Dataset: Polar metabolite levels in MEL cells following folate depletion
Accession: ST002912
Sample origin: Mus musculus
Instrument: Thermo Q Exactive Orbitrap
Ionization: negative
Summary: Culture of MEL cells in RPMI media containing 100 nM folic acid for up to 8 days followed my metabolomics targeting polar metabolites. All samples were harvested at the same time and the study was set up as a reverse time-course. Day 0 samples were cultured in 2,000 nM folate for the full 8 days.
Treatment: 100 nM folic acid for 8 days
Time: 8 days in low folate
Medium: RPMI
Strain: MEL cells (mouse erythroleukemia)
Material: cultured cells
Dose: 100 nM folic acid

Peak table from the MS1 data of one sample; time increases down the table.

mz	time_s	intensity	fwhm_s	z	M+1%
157.051	453	4.9e4	27	-	-
303.037	453	4.4e4	16	-	-
192.040	453	4.3e4	18	-	-
173.958	453	4.3e4	9	-	-
162.013	453	4.0e4	18	-	-
325.167	453	3.3e4	9	-	-
140.978	453	3.2e4	14	-	-
130.932	453	2.9e4	9	-	-
205.036	455	1.3e5	16	-	-
405.030	455	8.9e4	74	-	-
244.047	455	8.2e4	14	-	-
174.017	455	6.5e4	64	-	-
134.047	455	6.3e4	21	-	-
227.093	455	4.5e4	27	-	-
405.049	455	4.5e4	30	-	-
100.988	455	4.3e4	9	-	-
216.015	455	3.9e4	16	-	-
187.062	455	3.7e4	14	-	-
149.034	458	8.2e4	64	-	-
125.036	458	5.0e4	14	-	-
107.934	458	4.7e4	23	-	-
325.042	458	4.3e4	25	-	-
298.157	458	2.8e4	16	-	-
420.146	460	4.2e5	30	1	21
202.049	460	4.0e5	16	-	-
186.087	460	2.9e5	14	-	-
261.062	460	2.2e5	25	-	-
134.047	460	7.9e4	18	-	-
218.023	460	6.5e4	16	-	-
302.136	460	5.1e4	11	-	-
242.042	460	4.5e4	14	-	-
372.095	460	4.5e4	9	-	-
185.083	460	4.3e4	46	-	-
80.012	460	2.5e4	9	-	-
181.064	460	2.5e4	11	-	-
384.052	462	5.0e5	76	-	-
212.076	462	2.7e5	25	-	-
189.091	462	2.6e5	16	-	-
204.088	462	2.4e5	16	-	-
398.059	462	9.0e4	65	-	-
163.041	462	6.3e4	11	-	-
354.085	462	5.3e4	9	-	-
257.968	462	5.0e4	53	-	-
212.990	462	5.0e4	27	-	-
376.066	462	4.9e4	14	-	-
121.041	462	4.9e4	58	-	-
152.535	462	4.9e4	14	-	-
192.973	462	4.5e4	23	-	-
266.071	462	4.4e4	16	-	-
132.030	462	4.1e4	18	-	-
386.094	462	3.5e4	9	-	-
156.067	462	3.4e4	16	-	-
137.025	462	3.0e4	16	-	-
96.978	464	2.6e5	48	-	-
390.983	464	1.3e5	67	-	-
162.041	464	1.2e5	69	-	-
305.033	464	1.1e5	16	-	-
114.020	464	1.0e5	60	-	-
174.041	464	6.4e4	21	-	-
312.173	464	5.8e4	69	-	-
118.023	464	5.5e4	7	-	-
284.268	464	5.5e4	18	-	-
213.052	464	5.3e4	16	-	-
237.077	464	4.0e4	14	-	-
245.115	464	3.7e4	14	-	-
179.036	464	3.4e4	9	-	-
403.063	464	3.1e4	14	-	-
127.040	464	2.8e4	11	-	-
113.036	464	2.6e4	11	-	-
297.047	467	9.4e4	16	-	-
191.013	467	7.2e4	11	-	-
116.929	467	7.0e4	58	-	-
100.988	467	4.9e4	21	-	-
126.020	467	4.3e4	18	-	-
196.062	467	4.3e4	11	-	-
171.030	467	3.9e4	21	-	-
189.052	467	3.0e4	11	-	-
149.046	469	2.5e5	16	-	-
137.941	469	1.6e5	76	-	-
259.131	469	4.6e4	9	-	-
215.013	469	3.9e4	16	-	-
340.205	469	3.2e4	12	-	-
170.083	469	3.2e4	14	-	-
122.968	471	2.1e5	71	-	-
212.018	471	1.1e5	76	-	-
412.111	471	6.6e4	41	-	-
107.934	471	4.5e4	30	-	-
231.013	471	3.7e4	39	-	-
337.332	471	3.0e4	11	-	-
148.034	474	4.0e5	51	-	-
152.981	474	2.9e5	74	-	-
131.035	474	1.2e5	58	-	-
80.965	474	7.8e4	78	-	-
245.044	474	6.3e4	16	-	-
167.058	474	5.2e4	53	-	-
168.082	474	5.1e4	39	-	-
250.948	474	4.5e4	44	-	-
168.051	474	4.2e4	35	-	-
174.955	474	4.1e4	16	-	-
109.041	474	3.7e4	39	-	-
190.933	474	3.1e4	21	-	-
144.002	474	3.1e4	12	-	-
410.047	474	3.1e4	12	-	-
129.025	476	1.2e5	44	-	-
344.036	476	9.0e4	16	-	-
830.099	476	5.3e4	14	-	-
159.067	476	4.7e4	28	-	-
127.015	476	4.2e4	39	-	-
117.056	476	4.0e4	18	-	-
351.022	476	3.4e4	12	-	-
179.057	476	3.2e4	9	-	-
129.003	476	3.0e4	16	-	-
191.091	476	2.9e4	44	-	-
407.049	476	2.8e4	14	-	-
204.914	476	2.5e4	18	-	-
95.980	478	4.1e5	81	-	-
127.040	478	1.2e5	16	-	-
414.542	478	1.1e5	16	2	45
172.971	478	9.3e4	76	-	-
170.997	478	9.0e4	69	-	-
248.701	478	8.4e4	16	-	-
381.544	478	7.9e4	12	-	-
134.047	478	7.5e4	16	-	-
207.013	478	5.1e4	34	-	-
393.536	478	5.0e4	14	-	-
166.958	478	4.9e4	35	-	-
443.070	478	4.8e4	12	-	-
215.020	478	4.6e4	12	-	-
147.036	478	4.5e4	12	-	-
113.036	478	4.1e4	16	-	-
140.979	478	4.0e4	39	-	-
102.028	478	3.1e4	25	-	-
425.059	481	4.1e5	16	1	16
160.950	481	1.1e5	78	-	-
300.040	481	1.1e5	71	-	-
145.051	481	8.7e4	23	-	-
423.042	481	6.9e4	25	-	-
189.041	481	6.4e4	18	-	-
142.015	481	5.3e4	53	-	-
188.940	481	5.1e4	30	-	-
135.045	481	4.7e4	44	-	-
400.075	481	4.5e4	30	-	-
378.135	481	4.3e4	14	-	-
138.988	481	4.1e4	14	-	-
259.005	481	4.1e4	12	-	-
353.038	481	3.3e4	14	-	-
323.063	481	3.3e4	18	-	-
246.978	481	3.1e4	9	-	-
252.995	481	3.0e4	21	-	-
165.020	483	4.6e5	78	-	-
72.993	483	4.0e5	28	-	-
116.960	483	3.6e5	74	-	-
264.055	483	2.3e5	16	-	-
383.116	483	1.2e5	16	-	-
144.007	483	1.1e5	55	-	-
156.944	483	9.7e4	44	-	-
105.936	483	8.7e4	67	-	-
125.900	483	8.6e4	16	-	-
129.014	483	8.3e4	9	-	-
364.120	483	5.8e4	9	-	-
118.023	483	5.3e4	21	-	-
192.040	483	4.1e4	19	-	-
211.098	483	4.1e4	19	-	-
253.094	483	3.8e4	14	-	-
235.122	483	3.7e4	14	-	-
238.128	483	3.6e4	25	-	-
404.046	483	2.6e4	9	-	-
103.999	485	2.4e5	60	-	-
262.094	485	1.1e5	16	-	-
94.993	485	1.1e5	55	-	-
191.012	485	9.1e4	12	-	-
399.101	485	7.4e4	21	-	-
72.970	485	6.5e4	67	-	-
151.997	485	6.1e4	32	-	-
94.978	485	5.8e4	16	-	-
138.942	485	5.8e4	69	-	-
322.051	485	5.0e4	60	-	-
168.955	485	4.9e4	37	-	-
410.059	485	4.8e4	25	-	-
114.952	485	3.8e4	23	-	-
312.008	485	3.8e4	9	-	-
123.057	485	3.7e4	18	-	-
118.958	485	3.3e4	14	-	-
93.035	485	3.0e4	16	-	-
111.020	488	3.4e5	9	-	-
130.051	488	1.1e5	42	-	-
250.094	488	1.1e5	14	-	-
87.020	488	9.0e4	21	-	-
147.023	488	4.5e4	9	-	-
113.000	488	3.9e4	39	-	-
272.944	488	3.9e4	25	-	-
207.014	488	3.5e4	12	-	-
205.160	488	3.5e4	12	-	-
233.155	488	3.3e4	14	-	-
325.019	488	3.1e4	12	-	-
503.197	488	3.0e4	35	-	-
163.062	488	3.0e4	14	-	-
132.031	488	2.9e4	9	-	-
379.071	488	2.8e4	12	-	-
255.013	488	2.6e4	18	-	-
